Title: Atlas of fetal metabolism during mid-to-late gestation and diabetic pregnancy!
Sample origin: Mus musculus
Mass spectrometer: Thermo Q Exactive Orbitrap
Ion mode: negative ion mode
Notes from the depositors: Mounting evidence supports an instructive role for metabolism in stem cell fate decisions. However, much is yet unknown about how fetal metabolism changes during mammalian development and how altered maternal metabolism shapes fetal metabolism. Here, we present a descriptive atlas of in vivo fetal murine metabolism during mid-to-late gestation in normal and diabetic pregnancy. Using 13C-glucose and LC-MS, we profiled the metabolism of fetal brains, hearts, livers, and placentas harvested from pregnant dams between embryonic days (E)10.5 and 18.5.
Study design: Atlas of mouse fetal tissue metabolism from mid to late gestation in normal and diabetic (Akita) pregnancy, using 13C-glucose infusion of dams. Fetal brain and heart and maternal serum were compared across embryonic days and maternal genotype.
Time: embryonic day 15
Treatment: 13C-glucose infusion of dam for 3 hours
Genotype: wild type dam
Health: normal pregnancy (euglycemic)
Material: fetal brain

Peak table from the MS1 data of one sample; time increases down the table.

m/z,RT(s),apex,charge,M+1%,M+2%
90.035,242,2.0e5,-,-,-
91.039,242,1.5e5,-,-,-
115.019,242,9.4e4,-,-,-
440.097,242,9.4e4,-,-,-
111.006,242,7.7e4,-,-,-
92.038,242,6.6e4,-,-,-
111.030,242,6.5e4,-,-,-
93.034,242,6.3e4,-,-,-
183.041,242,5.9e4,-,-,-
414.099,242,5.5e4,-,-,-
164.092,242,5.3e4,-,-,-
164.126,242,4.2e4,-,-,-
192.997,242,3.9e4,-,-,-
224.082,242,3.2e4,-,-,-
289.036,242,2.8e4,-,-,-
208.060,242,2.2e4,-,-,-
422.086,242,2.2e4,-,-,-
443.106,242,2.0e4,-,-,-
265.043,246,2.6e5,1,14,-
404.130,246,2.5e5,1,21,15
89.036,246,2.2e5,-,-,-
87.007,246,1.9e5,-,-,-
188.051,246,1.9e5,-,-,-
91.053,246,1.6e5,-,-,-
425.119,246,1.5e5,1,20,-
454.149,246,1.4e5,1,26,-
115.002,246,9.9e4,-,-,-
192.065,246,9.8e4,-,-,-
434.140,246,8.1e4,-,-,-
437.066,246,7.7e4,1,29,-
344.089,246,7.1e4,-,-,-
327.044,246,6.8e4,-,-,-
217.051,246,5.0e4,-,-,-
111.023,246,4.8e4,-,-,-
133.030,246,4.7e4,-,-,-
199.037,246,4.6e4,-,-,-
201.056,246,4.6e4,-,-,-
411.108,246,4.4e4,-,-,-
476.130,246,4.1e4,-,-,-
309.033,246,3.9e4,-,-,-
415.103,246,3.9e4,-,-,-
110.023,246,3.6e4,-,-,-
336.103,246,3.5e4,-,-,-
281.017,246,3.5e4,-,-,-
118.029,246,3.4e4,-,-,-
509.112,246,3.4e4,-,-,-
235.081,246,3.3e4,-,-,-
430.122,246,3.1e4,-,-,-
114.023,246,2.8e4,-,-,-
271.056,246,2.8e4,-,-,-
440.076,246,2.8e4,-,-,-
85.003,246,2.4e4,-,-,-
90.049,249,2.5e5,-,-,-
341.079,249,2.1e5,1,28,15
487.130,249,1.8e5,1,32,-
224.022,249,1.7e5,-,-,-
71.012,249,1.4e5,-,-,-
92.037,249,1.1e5,-,-,-
233.083,249,7.4e4,-,-,-
481.192,249,7.2e4,-,-,-
340.082,249,6.7e4,-,-,-
112.016,249,6.2e4,-,-,-
286.067,249,5.5e4,-,-,-
246.071,249,5.4e4,-,-,-
93.037,249,4.3e4,-,-,-
187.013,249,4.0e4,-,-,-
187.109,249,3.4e4,-,-,-
269.978,249,2.8e4,-,-,-
88.011,249,2.8e4,-,-,-
273.985,249,2.7e4,-,-,-
93.016,249,2.4e4,-,-,-
90.017,252,2.5e5,1,14,-
89.017,252,1.8e5,1,12,20
288.985,252,1.7e5,-,-,-
223.038,252,1.3e5,-,-,-
333.093,252,1.2e5,1,25,-
182.991,252,9.2e4,-,-,-
270.975,252,8.7e4,-,-,-
111.032,252,7.9e4,-,-,-
305.036,252,6.7e4,-,-,-
145.013,252,6.0e4,-,-,-
495.116,252,5.2e4,-,-,-
291.995,252,5.1e4,-,-,-
287.989,252,4.7e4,-,-,-
223.018,252,4.6e4,-,-,-
99.007,252,3.9e4,-,-,-
168.057,252,2.6e4,-,-,-
167.053,252,2.5e4,-,-,-
148.060,252,2.1e4,-,-,-
166.065,252,2.1e4,-,-,-
279.038,255,1.8e5,1,17,35
182.898,255,1.1e5,-,-,-
425.012,255,8.0e4,-,-,-
328.045,255,6.9e4,-,-,-
217.034,255,6.9e4,-,-,-
110.987,255,6.6e4,-,-,-
174.039,255,6.3e4,-,-,-
323.064,255,4.2e4,-,-,-
91.054,255,4.2e4,-,-,-
239.039,255,4.1e4,-,-,-
111.015,255,4.0e4,-,-,-
360.104,255,3.8e4,-,-,-
415.065,255,3.2e4,-,-,-
381.005,255,3.2e4,-,-,-
278.070,255,3.1e4,-,-,-
365.045,255,3.0e4,-,-,-
170.081,255,2.8e4,-,-,-
243.087,255,2.1e4,-,-,-
379.100,258,2.2e5,1,19,-
435.089,258,1.5e5,1,18,-
413.167,258,1.0e5,1,28,-
346.118,258,7.7e4,-,-,-
90.050,258,6.4e4,-,-,-
174.076,258,4.7e4,-,-,-
94.049,258,4.7e4,-,-,-
181.016,258,3.4e4,-,-,-
111.003,258,3.1e4,-,-,-
152.034,258,2.7e4,-,-,-
330.130,258,1.9e4,-,-,-
157.012,262,1.6e5,-,-,-
115.002,262,1.1e5,-,-,-
90.037,262,7.4e4,-,-,-
130.069,262,6.9e4,-,-,-
151.994,262,6.7e4,-,-,-
339.049,262,6.4e4,-,-,-
461.151,262,4.8e4,-,-,-
197.005,262,4.4e4,-,-,-
293.051,262,4.4e4,-,-,-
130.080,262,4.2e4,-,-,-
324.074,262,3.8e4,-,-,-
213.077,262,2.0e4,-,-,-
164.954,262,1.9e4,-,-,-
135.047,262,1.9e4,-,-,-
221.011,265,2.6e5,-,-,-
374.156,265,1.7e5,1,20,-
151.995,265,1.0e5,-,-,-
79.956,265,1.0e5,-,-,-
151.980,265,1.0e5,-,-,-
152.051,265,8.4e4,-,-,-
342.013,265,8.1e4,-,-,-
226.082,265,7.4e4,-,-,-
222.015,265,7.3e4,-,-,-
153.000,265,6.3e4,-,-,-
398.087,265,5.8e4,-,-,-
173.983,265,5.0e4,-,-,-
363.089,265,5.0e4,-,-,-
130.101,265,4.8e4,-,-,-
451.145,265,4.8e4,-,-,-
106.979,265,4.1e4,-,-,-
310.022,265,3.8e4,-,-,-
184.071,265,3.5e4,-,-,-
136.027,265,2.6e4,-,-,-
182.980,265,2.5e4,-,-,-
230.985,265,2.0e4,-,-,-
361.149,265,2.0e4,-,-,-
151.039,265,1.8e4,-,-,-
207.076,268,1.1e5,-,-,-
161.044,268,9.0e4,-,-,-
325.966,268,8.8e4,-,-,-
169.016,268,6.2e4,-,-,-
132.090,268,3.6e4,-,-,-
375.114,268,3.6e4,-,-,-
370.092,268,3.3e4,-,-,-
386.119,268,2.6e4,-,-,-
158.125,268,2.2e4,-,-,-
197.021,268,2.0e4,-,-,-
286.055,268,2.0e4,-,-,-
159.028,268,1.8e4,-,-,-
135.013,268,1.8e4,-,-,-
218.085,271,1.6e5,-,-,-
219.089,271,1.2e5,-,-,-
130.102,271,9.8e4,-,-,-
322.113,271,8.4e4,-,-,-
130.081,271,7.5e4,-,-,-
152.021,271,7.3e4,-,-,-
411.126,271,6.1e4,-,-,-
241.107,271,5.9e4,-,-,-
131.083,271,3.8e4,-,-,-
130.107,271,3.0e4,-,-,-
151.983,271,3.0e4,-,-,-
103.919,271,2.7e4,-,-,-
324.166,271,2.7e4,-,-,-
130.093,271,2.7e4,-,-,-
152.027,271,2.6e4,-,-,-
142.086,271,2.2e4,-,-,-
160.948,271,2.0e4,-,-,-
130.930,271,1.8e4,-,-,-
220.092,274,1.9e5,1,19,-
308.073,274,6.4e4,-,-,-
146.965,274,6.4e4,-,-,-
309.067,274,6.3e4,-,-,-
280.078,274,4.3e4,-,-,-
160.124,274,3.7e4,-,-,-
311.074,274,3.4e4,-,-,-
132.047,274,3.2e4,-,-,-
310.070,274,3.2e4,-,-,-
220.008,274,3.0e4,-,-,-
447.208,274,1.9e4,-,-,-
160.097,278,2.1e5,1,8,-
399.079,278,1.7e5,-,-,-
158.117,278,1.3e5,-,-,-
236.004,278,1.2e5,-,-,-
235.953,278,1.2e5,-,-,-
182.935,278,1.2e5,-,-,-
130.069,278,1.0e5,-,-,-
400.082,278,9.3e4,-,-,-
131.044,278,8.7e4,-,-,-
401.085,278,7.6e4,-,-,-
176.055,278,6.8e4,-,-,-
130.104,278,4.8e4,-,-,-
151.952,278,4.8e4,-,-,-
270.101,278,4.6e4,-,-,-
348.090,278,4.3e4,-,-,-
204.114,278,3.9e4,-,-,-
402.088,278,3.8e4,-,-,-
273.076,278,3.3e4,-,-,-
128.018,278,2.8e4,-,-,-
150.016,278,2.7e4,-,-,-
184.953,278,2.4e4,-,-,-
328.974,278,2.0e4,-,-,-
142.995,278,1.9e4,-,-,-
339.122,278,1.8e4,-,-,-
114.957,278,1.6e4,-,-,-
173.008,281,1.4e5,-,-,-
113.025,281,1.3e5,-,-,-
264.108,281,1.2e5,1,18,30
182.989,281,9.9e4,-,-,-
148.050,281,7.0e4,-,-,-
264.073,281,4.1e4,-,-,-
136.006,281,3.5e4,-,-,-
184.097,281,3.1e4,-,-,-
231.098,281,3.0e4,-,-,-
201.112,281,2.7e4,-,-,-
196.072,281,2.7e4,-,-,-
418.182,281,2.3e4,-,-,-
444.197,281,2.2e4,-,-,-
179.065,281,2.0e4,-,-,-
300.119,281,1.9e4,-,-,-
129.999,281,1.8e4,-,-,-
306.076,281,1.8e4,-,-,-
257.924,281,1.7e4,-,-,-
185.092,281,1.6e4,-,-,-
288.057,281,1.6e4,-,-,-
158.018,284,1.7e5,-,-,-
202.107,284,1.6e5,-,-,-
130.126,284,7.6e4,-,-,-
302.000,284,6.1e4,-,-,-
280.085,284,4.6e4,-,-,-
388.099,284,4.4e4,-,-,-
159.022,284,3.9e4,-,-,-
114.029,284,3.8e4,-,-,-
250.067,284,3.6e4,-,-,-
153.000,284,3.2e4,-,-,-
220.118,284,2.4e4,-,-,-
298.913,284,2.0e4,-,-,-
131.008,284,1.8e4,-,-,-
390.114,287,2.0e5,1,18,67
195.043,287,1.7e5,1,16,-
253.049,287,1.2e5,-,-,-
342.122,287,7.6e4,-,-,-
144.974,287,6.9e4,-,-,-
127.050,287,5.5e4,-,-,-
198.054,287,5.2e4,-,-,-
284.081,287,4.5e4,-,-,-
145.997,287,4.2e4,-,-,-
189.087,287,4.2e4,-,-,-
209.040,287,3.5e4,-,-,-
390.133,287,3.1e4,-,-,-
343.062,287,1.9e4,-,-,-
153.029,287,1.7e4,-,-,-
215.103,287,1.6e4,-,-,-
126.018,290,2.5e5,1,9,-
150.038,290,1.6e5,-,-,-
322.008,290,1.4e5,-,-,-
248.077,290,1.1e5,-,-,-
183.027,290,9.4e4,-,-,-
146.063,290,6.8e4,-,-,-
188.035,290,6.2e4,-,-,-
244.031,290,4.7e4,-,-,-
168.027,290,4.3e4,-,-,-
139.013,290,4.1e4,-,-,-
148.090,290,4.0e4,-,-,-
148.061,290,4.0e4,-,-,-
184.988,290,3.7e4,-,-,-
317.100,290,3.5e4,-,-,-
147.995,290,3.4e4,-,-,-
283.133,290,3.1e4,-,-,-
82.028,290,2.9e4,-,-,-
296.073,290,2.7e4,-,-,-
319.076,290,2.5e4,-,-,-
337.087,290,2.3e4,-,-,-
325.113,290,2.0e4,-,-,-
84.044,290,1.8e4,-,-,-
244.118,290,1.7e4,-,-,-
114.935,290,1.6e4,-,-,-
320.010,294,1.3e5,-,-,-
74.023,294,1.3e5,-,-,-
182.012,294,6.2e4,-,-,-
293.098,294,6.2e4,-,-,-
184.968,294,5.6e4,-,-,-
104.034,294,4.9e4,-,-,-
148.022,294,4.6e4,-,-,-
149.054,294,3.8e4,-,-,-
100.039,294,3.6e4,-,-,-
320.061,294,3.5e4,-,-,-
134.081,294,3.1e4,-,-,-
384.151,294,3.0e4,-,-,-
210.043,294,2.9e4,-,-,-
233.077,294,2.8e4,-,-,-
148.036,294,2.8e4,-,-,-
147.042,294,2.6e4,-,-,-
182.976,294,2.5e4,-,-,-
310.129,294,2.1e4,-,-,-
289.055,294,1.9e4,-,-,-
266.062,294,1.9e4,-,-,-
231.022,294,1.7e4,-,-,-
236.022,294,1.5e4,-,-,-
203.066,297,2.0e5,1,13,10
218.102,297,1.0e5,-,-,-
130.050,297,5.6e4,-,-,-
134.027,297,3.3e4,-,-,-
116.927,297,3.2e4,-,-,-
317.994,297,2.5e4,-,-,-
219.098,297,2.4e4,-,-,-
232.924,297,2.4e4,-,-,-
138.986,297,1.9e4,-,-,-
166.060,297,1.9e4,-,-,-
225.064,299,1.7e5,1,12,-
369.060,299,1.2e5,-,-,-
320.161,299,1.1e5,-,-,-
414.169,299,1.0e5,-,-,-
126.904,299,8.2e4,-,-,-
146.023,299,5.5e4,-,-,-
99.007,299,4.7e4,-,-,-
176.001,299,4.6e4,-,-,-
209.023,299,4.4e4,-,-,-
203.111,299,3.3e4,-,-,-
124.974,299,3.2e4,-,-,-
116.049,299,2.9e4,-,-,-
206.076,299,2.8e4,-,-,-
182.056,299,2.7e4,-,-,-
265.056,299,2.6e4,-,-,-
171.040,299,2.3e4,-,-,-
203.049,299,2.1e4,-,-,-
216.098,299,2.0e4,-,-,-
270.083,299,1.8e4,-,-,-
298.956,303,1.2e5,-,-,-
182.956,303,9.3e4,-,-,-
185.021,303,5.2e4,-,-,-
315.038,303,4.6e4,-,-,-
230.103,303,4.4e4,-,-,-
299.007,303,3.8e4,-,-,-
404.166,303,3.7e4,-,-,-
241.037,303,2.5e4,-,-,-
429.153,303,2.5e4,-,-,-
336.078,303,2.4e4,-,-,-
227.092,303,2.2e4,-,-,-
145.060,303,1.7e4,-,-,-
185.044,303,1.6e4,-,-,-
86.023,303,1.5e4,-,-,-
199.066,306,2.0e5,-,-,-
199.008,306,1.4e5,-,-,-
346.090,306,1.3e5,-,-,-
403.111,306,1.1e5,-,-,-
344.074,306,1.0e5,-,-,-
425.109,306,9.2e4,-,-,-
155.045,306,6.7e4,-,-,-
387.116,306,5.0e4,-,-,-
347.017,306,4.9e4,-,-,-
448.121,306,4.9e4,-,-,-
180.032,306,4.8e4,-,-,-
316.116,306,4.2e4,-,-,-
437.168,306,4.0e4,-,-,-
124.953,306,3.6e4,-,-,-
338.072,306,2.4e4,-,-,-
242.042,306,2.1e4,-,-,-
359.075,306,2.0e4,-,-,-
124.970,306,1.9e4,-,-,-
173.081,306,1.7e4,-,-,-
325.035,309,2.5e5,-,-,-
315.002,309,2.5e5,1,13,-
198.963,309,2.3e5,-,-,-
199.005,309,1.9e5,-,-,-
136.039,309,1.6e5,-,-,-
380.988,309,1.3e5,-,-,-
259.129,309,1.1e5,-,-,-
182.899,309,1.0e5,-,-,-
199.070,309,9.6e4,-,-,-
373.053,309,8.5e4,-,-,-
467.117,309,7.1e4,-,-,-
199.052,309,6.3e4,-,-,-
450.979,309,6.3e4,-,-,-
78.957,309,3.9e4,-,-,-
154.050,309,3.7e4,-,-,-
379.014,309,3.4e4,-,-,-
379.991,309,3.0e4,-,-,-
102.063,309,2.5e4,-,-,-
249.149,309,2.4e4,-,-,-
254.248,309,2.2e4,-,-,-
502.059,309,2.1e4,-,-,-
